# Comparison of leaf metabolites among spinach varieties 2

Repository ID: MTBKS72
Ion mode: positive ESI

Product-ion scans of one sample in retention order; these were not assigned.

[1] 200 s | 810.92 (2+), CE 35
Ion m/z,INTENSITY
665.82,99
680.10,507
722.58,123
736.57,999
737.40,135
787.86,100
788.56,86
1065.49,81
1164.59,170
1165.59,90

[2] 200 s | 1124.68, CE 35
Ion m/z,INTENSITY
994.59,43
995.62,72
1037.61,23
1038.67,31
1065.67,533
1066.63,999
1067.59,28
1096.74,28
1105.81,142
1106.69,236

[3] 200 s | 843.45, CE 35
Ion m/z,INTENSITY
813.83,567
820.31,999

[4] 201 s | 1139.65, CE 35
Ion m/z,INTENSITY
1010.59,43
1053.66,32
1081.60,999
1082.66,21
1111.62,27
1121.60,364

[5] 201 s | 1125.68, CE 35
Ion m/z,INTENSITY
995.83,45
996.74,58
1039.72,32
1065.83,53
1066.58,313
1067.64,999
1097.69,34
1106.78,91
1107.67,246

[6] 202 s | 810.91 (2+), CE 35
Ion m/z,INTENSITY
666.11,224
680.08,829
722.65,238
736.28,999
737.00,867
788.17,301
793.13,123
1164.55,305
1165.53,155
1221.54,120

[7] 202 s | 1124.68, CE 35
Ion m/z,INTENSITY
994.63,69
995.64,67
1037.62,24
1038.70,34
1065.64,830
1066.63,999
1095.67,31
1096.67,38
1105.77,234
1106.68,223

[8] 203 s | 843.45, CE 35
Ion m/z,INTENSITY
822.64,999

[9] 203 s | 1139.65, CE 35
Ion m/z,INTENSITY
1010.57,37
1053.59,33
1081.60,999
1082.61,23
1121.63,359

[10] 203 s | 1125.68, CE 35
Ion m/z,INTENSITY
995.72,36
996.63,60
1039.69,49
1065.62,27
1066.84,433
1067.70,999
1068.72,22
1097.78,38
1106.86,77
1107.72,294

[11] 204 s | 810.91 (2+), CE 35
Ion m/z,INTENSITY
666.15,177
680.12,818
722.36,140
736.38,999
737.01,791
788.13,235
793.77,177
1065.50,149
1164.52,222
1165.55,180

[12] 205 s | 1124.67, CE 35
Ion m/z,INTENSITY
994.63,24
995.69,58
1038.74,31
1065.64,392
1066.64,999
1067.56,24
1096.78,38
1105.68,81
1106.66,240

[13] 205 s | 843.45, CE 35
Ion m/z,INTENSITY
826.10,999
827.55,290

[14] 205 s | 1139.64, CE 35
Ion m/z,INTENSITY
1010.72,32
1053.61,25
1081.57,999
1082.64,29
1111.70,29
1121.01,24
1121.61,399

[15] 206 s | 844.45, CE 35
Ion m/z,INTENSITY
687.99,362
760.79,999
821.19,245
826.75,229

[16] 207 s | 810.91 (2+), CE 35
Ion m/z,INTENSITY
666.49,73
680.07,454
723.02,72
736.60,999
737.40,94
788.16,232
793.23,69
1065.49,72
1164.53,170
1165.54,107

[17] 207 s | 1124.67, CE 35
Ion m/z,INTENSITY
994.63,42
995.66,75
1037.74,20
1038.69,36
1065.64,496
1066.64,999
1067.63,21
1096.73,42
1105.65,108
1106.65,279

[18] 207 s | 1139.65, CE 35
Ion m/z,INTENSITY
1010.58,42
1053.60,24
1081.59,999
1111.70,22
1121.73,428

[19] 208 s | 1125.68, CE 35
Ion m/z,INTENSITY
995.42,34
996.59,80
1039.72,39
1066.13,69
1066.90,368
1067.72,999
1097.61,43
1106.63,44
1107.68,325

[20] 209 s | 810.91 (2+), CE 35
Ion m/z,INTENSITY
666.07,223
679.82,451
680.43,481
722.66,263
736.35,999
737.00,788
788.16,243
1164.53,369
1165.61,178
1221.63,139

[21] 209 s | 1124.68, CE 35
Ion m/z,INTENSITY
994.57,64
995.61,77
1038.66,33
1065.65,707
1066.62,999
1067.71,27
1095.66,28
1096.65,36
1105.65,154
1106.64,263

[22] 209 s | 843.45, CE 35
Ion m/z,INTENSITY
570.34,104
692.29,999
825.18,578

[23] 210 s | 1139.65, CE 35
Ion m/z,INTENSITY
1010.59,37
1053.59,25
1081.57,999
1082.63,28
1111.49,29
1121.59,338

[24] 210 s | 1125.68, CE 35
Ion m/z,INTENSITY
995.61,37
996.65,63
1038.56,29
1039.54,47
1066.65,648
1067.65,999
1097.69,32
1106.69,144
1107.70,283

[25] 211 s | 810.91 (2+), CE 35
Ion m/z,INTENSITY
666.07,128
680.09,470
722.58,129
727.86,69
736.58,999
737.42,109
788.08,212
1065.47,69
1164.57,196
1165.55,105

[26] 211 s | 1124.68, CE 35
Ion m/z,INTENSITY
864.50,20
994.55,32
995.55,57
1038.64,35
1065.65,359
1066.65,999
1095.85,22
1096.76,36
1105.68,71
1106.72,254

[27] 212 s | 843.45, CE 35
Ion m/z,INTENSITY
472.16,452
605.54,173
696.32,564
703.86,279
824.98,999

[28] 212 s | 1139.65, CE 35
Ion m/z,INTENSITY
1010.47,32
1053.58,28
1081.55,999
1082.68,42
1111.58,29
1121.58,431

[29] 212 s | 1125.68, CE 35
Ion m/z,INTENSITY
995.73,62
996.62,68
1039.75,47
1066.00,101
1066.64,549
1067.64,999
1096.68,28
1097.67,28
1106.70,141
1107.65,272

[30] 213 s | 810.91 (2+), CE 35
Ion m/z,INTENSITY
666.05,228
679.91,502
680.53,394
722.68,210
736.36,999
737.02,753
788.12,295
793.51,162
1164.51,323
1165.57,161

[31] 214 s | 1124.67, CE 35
Ion m/z,INTENSITY
994.61,81
995.60,71
1037.61,37
1038.66,37
1065.66,999
1066.60,971
1095.66,33
1096.74,38
1105.66,242
1106.66,250

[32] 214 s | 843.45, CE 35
Ion m/z,INTENSITY
653.49,142
696.08,999
707.78,59
787.44,327

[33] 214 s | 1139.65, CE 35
Ion m/z,INTENSITY
914.39,22
1010.61,36
1053.74,22
1081.61,999
1082.68,25
1111.65,26
1121.64,407

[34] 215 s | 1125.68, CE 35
Ion m/z,INTENSITY
995.60,21
996.72,64
1039.59,39
1066.78,255
1067.67,999
1097.76,28
1106.99,62
1107.72,234

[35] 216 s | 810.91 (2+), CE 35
Ion m/z,INTENSITY
666.04,154
680.08,698
722.69,187
736.40,999
737.03,696
788.12,238
1065.54,108
1164.51,235
1165.56,103
1221.56,120

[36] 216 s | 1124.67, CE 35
Ion m/z,INTENSITY
864.47,23
994.60,44
995.64,69
1037.69,24
1038.69,43
1065.67,516
1066.63,999
1096.67,32
1105.72,120
1106.69,242

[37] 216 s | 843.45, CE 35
Ion m/z,INTENSITY
752.45,999
761.56,415
795.40,486
811.06,461
826.51,275

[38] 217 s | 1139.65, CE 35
Ion m/z,INTENSITY
1010.56,45
1053.66,24
1081.61,999
1082.61,40
1111.67,35
1121.65,389

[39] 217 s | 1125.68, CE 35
Ion m/z,INTENSITY
995.70,36
996.72,69
1039.12,27
1065.97,42
1066.85,403
1067.70,999
1068.66,26
1097.66,52
1107.07,96
1107.76,247

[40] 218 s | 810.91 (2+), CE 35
Ion m/z,INTENSITY
665.88,126
666.54,112
680.13,812
722.66,217
736.39,999
737.01,677
788.09,293
793.28,144
1164.55,260
1165.58,129

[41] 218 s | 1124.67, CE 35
Ion m/z,INTENSITY
994.66,69
995.65,63
1037.76,28
1038.75,26
1065.64,999
1066.59,937
1095.66,42
1096.67,40
1105.69,219
1106.69,254

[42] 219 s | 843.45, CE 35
Ion m/z,INTENSITY
442.03,999

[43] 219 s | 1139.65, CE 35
Ion m/z,INTENSITY
1010.55,43
1053.58,34
1081.58,999
1082.72,28
1111.57,34
1121.63,367

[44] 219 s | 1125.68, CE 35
Ion m/z,INTENSITY
995.61,68
996.69,68
1038.64,24
1039.70,34
1066.63,851
1067.66,999
1096.74,34
1097.75,30
1106.67,189
1107.67,272

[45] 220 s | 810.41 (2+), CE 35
Ion m/z,INTENSITY
666.09,206
680.05,791
722.61,192
736.34,999
737.00,707
788.17,305
793.15,129
1065.46,122
1164.53,236
1165.54,147

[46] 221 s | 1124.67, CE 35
Ion m/z,INTENSITY
864.55,25
994.82,43
995.76,59
1038.66,33
1065.60,520
1066.63,999
1096.75,37
1105.64,105
1106.66,253

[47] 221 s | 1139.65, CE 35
Ion m/z,INTENSITY
1010.60,43
1053.88,21
1081.56,999
1082.60,29
1121.59,358

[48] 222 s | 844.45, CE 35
Ion m/z,INTENSITY
675.58,235
826.69,999

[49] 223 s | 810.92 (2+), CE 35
Ion m/z,INTENSITY
666.09,127
679.87,316
680.49,244
722.71,133
736.57,999
788.18,185
793.21,90
1164.55,161
1165.56,86
1221.62,78

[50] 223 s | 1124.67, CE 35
Ion m/z,INTENSITY
994.56,72
995.67,61
1037.65,32
1038.68,32
1065.62,999
1066.63,965
1095.66,32
1096.63,35
1105.67,229
1106.66,245

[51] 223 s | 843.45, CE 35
Ion m/z,INTENSITY
648.93,527
750.34,999

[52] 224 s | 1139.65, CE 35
Ion m/z,INTENSITY
1010.43,42
1081.56,999
1111.70,23
1121.60,408

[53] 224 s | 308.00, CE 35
Ion m/z,INTENSITY
175.00,83
180.14,46
201.98,246
208.20,60
209.20,76
244.06,888
245.17,89
266.05,475
280.03,999

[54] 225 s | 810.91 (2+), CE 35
Ion m/z,INTENSITY
666.08,117
680.02,520
722.70,102
736.58,999
737.43,109
788.13,195
793.22,75
1065.51,85
1164.55,167
1165.62,77

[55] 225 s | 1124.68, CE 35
Ion m/z,INTENSITY
994.57,43
995.60,79
1037.73,26
1038.62,37
1065.82,592
1066.70,999
1067.74,33
1096.73,33
1105.67,112
1106.66,281

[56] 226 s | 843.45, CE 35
Ion m/z,INTENSITY
605.09,999
631.27,81
696.29,81
754.08,363
770.33,242

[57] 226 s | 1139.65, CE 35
Ion m/z,INTENSITY
1010.61,34
1081.60,999
1111.75,30
1121.59,352

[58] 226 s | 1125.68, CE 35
Ion m/z,INTENSITY
995.65,61
996.70,46
1039.60,42
1063.78,24
1066.61,669
1067.66,999
1068.75,25
1097.75,50
1106.75,150
1107.74,240

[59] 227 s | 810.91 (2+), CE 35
Ion m/z,INTENSITY
666.10,239
680.06,902
722.69,233
736.42,999
737.02,738
788.15,300
793.17,119
1065.54,115
1164.54,276
1165.62,156

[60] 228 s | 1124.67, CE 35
Ion m/z,INTENSITY
994.60,42
995.61,76
1037.85,21
1038.68,42
1065.62,577
1066.61,999
1096.75,36
1105.68,116
1106.70,256
